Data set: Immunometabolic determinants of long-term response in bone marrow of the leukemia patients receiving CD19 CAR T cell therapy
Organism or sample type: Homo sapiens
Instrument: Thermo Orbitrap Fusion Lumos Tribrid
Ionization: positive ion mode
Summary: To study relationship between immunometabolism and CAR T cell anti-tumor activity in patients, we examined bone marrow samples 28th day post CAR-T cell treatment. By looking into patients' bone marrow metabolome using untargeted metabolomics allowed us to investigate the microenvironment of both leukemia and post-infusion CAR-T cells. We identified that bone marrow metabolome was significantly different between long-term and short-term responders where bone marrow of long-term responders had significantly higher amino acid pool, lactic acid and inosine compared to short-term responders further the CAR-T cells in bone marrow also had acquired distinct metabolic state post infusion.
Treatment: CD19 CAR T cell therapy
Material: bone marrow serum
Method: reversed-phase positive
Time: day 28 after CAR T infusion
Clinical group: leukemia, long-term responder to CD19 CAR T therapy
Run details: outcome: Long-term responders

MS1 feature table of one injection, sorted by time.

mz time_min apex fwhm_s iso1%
116.0706 0.97 2.5e6 8 -
1145.2819 0.97 2.3e6 4 -
1119.2755 0.97 2.0e6 4 -
718.9197 0.97 1.9e6 4 -
820.9009 0.97 1.7e6 4 -
313.0361 0.97 1.7e6 6 -
1065.7970 0.97 1.7e6 5 -
1071.1219 0.97 1.6e6 3 -
1288.7416 0.97 1.6e6 4 -
616.9386 0.97 1.6e6 4 -
956.8754 0.97 1.5e6 5 -
1088.4596 0.97 1.4e6 4 -
1024.8623 0.97 1.3e6 4 -
888.8881 0.97 1.3e6 4 -
584.9855 0.97 1.3e6 6 -
689.8643 0.97 1.2e6 6 -
652.9729 0.97 1.2e6 6 -
745.9058 0.97 1.2e6 4 -
791.8443 0.97 1.2e6 4 -
1269.7586 0.97 1.2e6 4 -
975.1474 0.97 1.1e6 4 -
1058.8540 0.97 1.1e6 4 -
847.8862 0.97 1.1e6 4 -
938.9375 0.97 1.0e6 4 -
1269.4234 0.97 1.0e6 3 -
862.8817 0.97 1.0e6 3 -
1187.2630 0.97 1.0e6 4 -
1292.0850 0.97 1.0e6 4 -
723.8582 0.97 9.8e5 6 -
1066.1314 0.97 9.5e5 2 -
952.4850 0.97 9.5e5 4 -
779.8998 0.97 9.2e5 4 -
1043.4675 0.97 9.2e5 2 -
129.0522 0.97 8.9e5 9 -
1156.7791 0.97 8.4e5 4 -
757.8511 0.97 8.2e5 5 -
1026.1292 0.97 7.8e5 3 -
719.4214 0.97 7.8e5 4 -
923.3816 0.97 7.1e5 4 -
983.8609 0.97 5.7e5 4 -
1043.3013 0.98 4.6e6 4 75
178.2896 0.98 4.3e6 5 -
574.8756 0.98 3.9e6 4 -
643.3648 0.98 3.7e6 4 50
1070.7874 0.98 3.6e6 2 -
217.1048 0.98 3.0e6 11 -
1111.2889 0.98 3.0e6 4 -
997.4747 0.98 2.8e6 4 -
983.3014 0.98 2.6e6 4 78
1065.4619 0.98 2.3e6 4 -
1048.1251 0.98 2.2e6 4 -
1179.2759 0.98 2.2e6 4 72
609.3710 0.98 2.2e6 4 94
567.3903 0.98 2.1e6 4 -
1093.4489 0.98 2.1e6 4 -
1213.2691 0.98 2.1e6 4 -
802.9633 0.98 2.0e6 6 -
1348.7405 0.98 1.9e6 4 -
684.9261 0.98 1.9e6 5 -
1133.4488 0.98 1.9e6 3 -
1382.7355 0.98 1.9e6 3 -
752.9134 0.98 1.8e6 4 -
870.9507 0.98 1.8e6 4 -
1051.2882 0.98 1.7e6 4 -
1161.4365 0.98 1.6e6 3 -
1116.4460 0.98 1.6e6 3 -
1156.1115 0.98 1.5e6 4 -
1179.1091 0.98 1.5e6 2 -
195.0992 0.98 1.4e6 8 -
1043.1340 0.98 1.4e6 4 -
1093.7789 0.98 1.3e6 4 -
1184.0978 0.98 1.3e6 4 -
1247.2639 0.98 1.3e6 4 104
1297.4108 0.98 1.3e6 3 -
1092.8497 0.98 1.3e6 3 -
1206.7612 0.98 1.2e6 3 -
1229.4232 0.98 1.2e6 3 -
1184.4344 0.98 1.2e6 4 -
1281.2561 0.98 1.1e6 4 -
1207.0966 0.98 1.1e6 3 -
677.9181 0.98 1.1e6 4 -
788.9477 0.98 1.1e6 6 -
957.8001 0.98 1.0e6 3 -
1003.1339 0.98 9.8e5 4 -
1116.7781 0.98 9.7e5 4 -
961.8139 0.98 9.6e5 5 -
1274.7481 0.98 9.2e5 2 -
449.0109 0.98 9.1e5 5 -
1342.7342 0.98 9.0e5 2 -
719.3391 0.98 8.8e5 3 -
1076.1119 0.98 8.6e5 3 -
609.9309 0.98 8.4e5 5 -
855.3136 0.98 8.1e5 3 -
881.8792 0.98 8.0e5 5 -
1048.7926 0.98 7.7e5 3 -
181.0836 0.98 6.9e5 6 -
753.4149 0.98 6.2e5 4 -
1212.7667 0.99 5.3e6 4 -
1058.7740 0.99 4.9e6 4 26
779.3393 0.99 4.7e6 4 65
684.8437 0.99 4.7e6 4 -
601.3843 0.99 4.6e6 4 51
745.3461 0.99 4.5e6 4 72
1084.7808 0.99 4.5e6 4 -
1246.7613 0.99 4.5e6 4 31
1118.7737 0.99 4.4e6 4 21
711.3521 0.99 4.1e6 4 69
820.8185 0.99 3.9e6 3 -
1077.2953 0.99 3.8e6 4 -
813.3331 0.99 3.8e6 4 75
1280.7545 0.99 3.7e6 3 -
1152.7679 0.99 3.6e6 4 26
677.3587 0.99 3.5e6 4 82
915.3140 0.99 3.5e6 4 70
531.0138 0.99 3.4e6 7 -
155.0791 0.99 3.4e6 6 -
881.3204 0.99 3.3e6 4 26
847.3265 0.99 3.3e6 4 74
888.8057 0.99 3.0e6 3 -
949.3078 0.99 2.9e6 4 76
1017.2952 0.99 2.9e6 4 62
1220.7547 0.99 2.6e6 4 -
599.0015 0.99 2.4e6 6 -
1254.7481 0.99 2.3e6 3 -
1126.7605 0.99 2.3e6 4 -
532.8951 0.99 2.3e6 4 -
1116.1113 0.99 2.2e6 3 -
463.0266 0.99 2.1e6 7 -
1024.7804 0.99 2.1e6 3 75
952.1502 0.99 2.0e6 4 -
1085.2822 0.99 1.9e6 4 -
929.4880 0.99 1.8e6 4 -
922.8820 0.99 1.8e6 4 -
1138.7753 0.99 1.6e6 4 -
1020.4719 0.99 1.6e6 3 -
1322.7346 0.99 1.5e6 3 -
135.0028 0.99 1.4e6 9 -
1139.1092 0.99 1.4e6 3 -
395.0391 0.99 1.3e6 7 -
980.4731 0.99 1.3e6 2 -
1030.7867 0.99 1.3e6 3 -
1356.7293 0.99 1.2e6 3 -
821.3201 0.99 1.1e6 3 -
259.0641 0.99 1.1e6 6 -
1330.7241 0.99 9.0e5 3 -
1187.7606 0.99 6.9e5 4 -
752.8312 1.00 5.3e6 4 -
310.9131 1.00 4.2e6 6 -
616.8568 1.00 2.6e6 3 -
174.9381 1.00 2.5e6 6 -
393.0833 1.00 2.4e6 8 -
258.8994 1.00 1.6e6 3 -
448.8868 1.00 1.6e6 4 -
516.8743 1.00 1.3e6 3 -
923.3015 1.00 1.0e6 3 -
802.8016 1.01 4.5e6 2 -
870.7887 1.01 2.3e6 2 -
539.9778 1.01 1.1e6 4 -
257.1626 1.01 1.0e6 7 -
219.0830 1.02 4.6e6 2 -
197.1010 1.02 2.3e6 3 -
178.0588 1.03 4.2e6 3 -
177.0247 1.03 2.6e6 2 -
188.1394 1.03 2.3e6 2 -
196.8650 1.04 5.3e6 2 -
151.0478 1.04 5.1e6 2 -
169.9857 1.04 4.9e6 2 -
198.8621 1.04 4.7e6 2 -
248.9989 1.04 4.4e6 2 -
152.0317 1.04 3.6e6 2 -
207.0142 1.04 3.3e6 2 -
148.0038 1.04 2.1e6 2 -
126.0218 1.05 2.4e6 2 -
105.1103 1.05 2.1e6 2 -
153.1272 1.05 6.7e5 4 -
120.0654 1.06 5.4e6 2 4
143.9879 1.06 4.9e6 3 -
192.0241 1.06 3.5e6 3 -
170.0421 1.06 2.6e6 3 -
132.0653 1.06 2.4e6 2 -
378.9249 1.06 2.0e6 5 7
145.9849 1.06 1.6e6 3 -
142.0474 1.06 1.3e6 2 -
492.8449 1.06 8.9e5 3 -
102.0548 1.06 7.2e5 2 -
136.0479 1.07 3.9e6 3 -
318.9696 1.07 3.0e6 5 6
219.0264 1.07 3.0e6 5 8
198.0847 1.07 2.8e6 3 -
214.0060 1.07 2.7e6 3 -
271.9646 1.07 2.2e6 3 -
376.9279 1.07 1.9e6 4 -
176.1028 1.07 1.9e6 3 -
159.0763 1.07 1.5e6 3 -
163.1091 1.07 1.1e6 2 -
556.9906 1.07 1.0e6 3 -
316.1112 1.07 8.8e5 3 -
227.1250 1.07 7.8e5 2 -
220.0666 1.07 7.3e5 3 -
614.9495 1.07 6.3e5 3 -
273.9616 1.07 6.1e5 2 -
261.0108 1.07 5.3e6 3 8
325.1124 1.07 3.2e6 2 12
280.0916 1.07 3.0e6 3 8
499.0325 1.07 2.2e6 3 17
145.0494 1.07 2.2e6 5 -
441.0739 1.07 2.1e6 3 13
127.0387 1.07 1.8e6 3 -
405.0501 1.07 9.9e5 3 -
616.9464 1.07 8.7e5 3 -
427.0320 1.07 7.7e5 3 -
558.9879 1.07 7.0e5 3 -
449.0139 1.07 6.8e5 3 -
338.0502 1.07 6.3e5 3 -
198.0970 1.08 1.7e6 3 -
380.9219 1.08 6.8e5 5 -
234.0969 1.08 5.7e5 3 -
309.1291 1.09 2.6e6 3 12
274.0894 1.09 2.3e6 3 -
140.0680 1.09 2.2e6 2 -
252.1074 1.09 2.1e6 3 -
129.0655 1.09 1.8e6 2 10
331.1109 1.09 1.3e6 3 -
292.0460 1.09 1.2e6 3 -
121.0718 1.09 9.7e5 3 -
296.0714 1.09 7.3e5 3 -
323.0111 1.09 6.2e5 5 -
203.1499 1.10 2.1e6 3 -
154.0586 1.10 1.6e6 3 -
370.0733 1.10 1.3e6 3 -
365.1052 1.11 2.1e6 3 13
249.1556 1.11 1.1e6 2 -
164.9299 1.12 1.4e6 18 -
188.1030 1.12 8.6e5 3 -
427.0951 1.13 2.5e6 3 16
115.0366 1.13 1.3e6 2 -
449.0771 1.13 1.2e6 3 12
214.0512 1.13 6.9e5 4 -
276.1190 1.14 3.5e6 3 9
298.1012 1.14 1.7e6 3 10
320.0830 1.14 8.5e5 3 -
471.0588 1.14 5.7e5 4 -
160.0345 1.15 3.3e6 3 -
139.9821 1.15 1.4e6 4 -
143.0338 1.15 5.7e5 10 -
114.0662 1.16 2.7e6 4 -
527.1580 1.16 2.2e6 4 20
131.0815 1.19 1.5e6 2 -
145.0495 1.19 1.2e6 11 -
341.9939 1.19 1.0e6 3 -
339.9960 1.19 9.1e5 3 -
126.1363 1.19 6.4e5 10 -
355.0698 1.20 5.1e6 33 27
296.0469 1.20 2.3e6 2 9
246.0908 1.20 1.9e6 2 9
268.2455 1.20 1.6e6 20 -
153.1274 1.20 8.4e5 19 -
259.0925 1.21 2.0e6 2 -
176.1282 1.21 1.2e6 3 -
127.0388 1.21 6.4e5 32 -
174.1125 1.21 6.0e5 3 -
119.0161 1.22 1.1e6 3 -
116.9660 1.22 6.8e5 6 -
251.1003 1.23 8.2e5 3 -
329.0980 1.24 2.9e6 4 15
151.0964 1.24 6.1e5 19 -
147.0764 1.27 1.4e6 13 -
130.0498 1.27 1.4e6 11 -
137.9868 1.27 9.1e5 2 -
142.9481 1.27 6.9e5 12 -
136.0617 1.27 6.0e5 2 -
146.0812 1.28 1.8e6 3 -
242.5621 1.28 1.3e6 3 -
484.1166 1.28 1.0e6 3 25
217.1047 1.29 2.7e6 9 7
173.0785 1.29 1.1e6 7 -
278.1235 1.29 6.6e5 3 -
126.1364 1.30 5.1e6 2 -
188.1282 1.30 1.7e6 3 -
153.9978 1.30 9.8e5 5 -
140.9820 1.30 8.5e5 3 -
128.9507 1.30 8.3e5 4 -
249.1082 1.30 6.8e5 3 -
113.9636 1.31 1.2e6 5 -
125.9862 1.31 9.9e5 5 -
116.9661 1.32 3.1e6 6 -
141.9586 1.32 2.3e6 5 3
137.9868 1.32 1.1e6 7 -
138.9860 1.32 1.1e6 6 -
178.9928 1.32 5.9e5 4 -
125.1302 1.33 1.8e6 2 -
277.1030 1.33 5.9e5 3 -
192.0325 1.35 3.5e6 6 7
146.0270 1.36 1.2e6 6 -
139.0501 1.36 1.2e6 3 -
217.1296 1.36 8.8e5 2 -
353.1855 1.36 7.2e5 3 -
391.2844 1.36 5.7e5 345 -
170.1003 1.37 4.7e6 3 5
438.3222 1.37 3.1e6 2 25
317.2116 1.37 1.5e6 3 -
460.3042 1.37 1.5e6 2 -
335.1749 1.37 1.4e6 3 -
420.3117 1.37 1.3e6 3 -
482.2859 1.37 1.2e6 2 -
414.3420 1.37 1.2e6 2 -
313.1930 1.37 1.0e6 3 -
429.3064 1.37 1.0e6 2 -
273.2476 1.37 7.1e5 3 -
436.3255 1.37 6.2e5 2 47
140.0681 1.38 2.0e6 2 -
430.2719 1.38 1.7e6 3 -
412.2614 1.38 1.0e6 3 21
406.2915 1.38 7.2e5 3 -
178.2881 1.39 1.2e6 4 -
474.2358 1.39 7.3e5 3 -
452.2540 1.39 7.0e5 3 -
422.2218 1.39 6.6e5 2 -
327.1247 1.39 6.1e5 4 -
162.0501 1.40 1.2e6 3 -
119.0832 1.40 6.2e5 3 -
138.9859 1.41 1.0e6 5 -
132.9871 1.41 9.7e5 4 -
148.0967 1.41 6.2e5 3 -
203.1390 1.42 1.4e6 3 -
219.0976 1.43 3.2e6 3 9
181.0530 1.43 9.6e5 3 -
189.0733 1.43 5.8e5 3 -
267.0587 1.44 4.9e6 2 7
245.0768 1.44 2.9e6 2 -
209.0556 1.44 1.5e6 2 -
189.1234 1.44 1.4e6 2 -
125.9865 1.44 1.0e6 4 -
147.0764 1.44 6.6e5 16 -
155.0451 1.44 6.3e5 2 -
167.9770 1.45 1.8e6 6 -
113.9636 1.45 1.6e6 3 -
125.9862 1.45 1.3e6 6 -
158.0027 1.45 9.8e5 6 -
170.0787 1.45 6.5e5 3 -
116.9661 1.45 4.4e6 6 -
141.9585 1.45 2.9e6 6 -
140.9819 1.45 1.4e6 4 -
192.1593 1.45 1.2e6 3 -
186.9562 1.45 1.2e6 6 -
144.9610 1.45 7.1e5 6 -
135.9452 1.45 6.7e5 4 -
172.1331 1.45 6.1e5 3 -
143.0338 1.45 6.1e5 89 -
158.9612 1.46 4.5e6 6 -
144.1014 1.46 9.9e5 3 -
269.0741 1.46 8.2e5 2 -
374.0988 1.46 7.7e5 30 -
268.9796 1.47 1.1e6 3 -
337.0638 1.48 5.1e6 2 -
194.6187 1.48 5.0e6 2 -
266.9838 1.48 4.5e6 2 -
157.0970 1.48 4.3e6 3 -
191.0174 1.48 4.1e6 2 -
388.2300 1.48 4.0e6 2 19
170.0324 1.48 3.1e6 3 -
390.9828 1.48 2.4e6 2 -
144.1018 1.48 2.3e6 2 -
398.9909 1.48 2.0e6 2 -
223.0637 1.48 1.6e6 33 -
145.0495 1.48 1.3e6 11 -
274.1871 1.48 1.3e6 2 -
389.9752 1.48 1.1e6 2 -
375.0104 1.48 1.1e6 2 -
331.2087 1.48 1.0e6 3 -
268.9602 1.48 8.1e5 3 -
252.9879 1.48 7.0e5 3 -
115.0501 1.48 6.1e5 3 -
264.9885 1.48 5.8e5 3 -
393.0157 1.49 4.8e6 2 17
252.1681 1.49 3.2e6 2 -
224.1732 1.49 3.0e6 2 -
185.0305 1.49 2.5e6 2 -
329.0977 1.49 2.1e6 3 13
146.0268 1.49 2.0e6 2 -
310.1713 1.49 1.9e6 2 -
561.0435 1.49 1.6e6 2 -
166.0723 1.49 1.6e6 2 -
158.1174 1.49 1.6e6 2 -
287.1831 1.49 1.5e6 2 -
282.1195 1.49 1.3e6 2 -
135.0275 1.49 1.3e6 2 -
495.2260 1.49 1.2e6 2 -
413.0220 1.49 1.2e6 3 -
357.9840 1.49 9.5e5 2 -
677.2370 1.49 9.3e5 2 -
223.1296 1.49 9.0e5 3 -
141.0406 1.49 8.3e5 2 -
152.0089 1.49 8.0e5 2 -
142.0246 1.49 8.0e5 2 -
402.0108 1.49 7.5e5 2 -
244.1178 1.49 7.5e5 3 -
414.9974 1.49 5.9e5 2 -
229.1548 1.50 3.3e6 2 12
159.0277 1.50 2.7e6 3 -
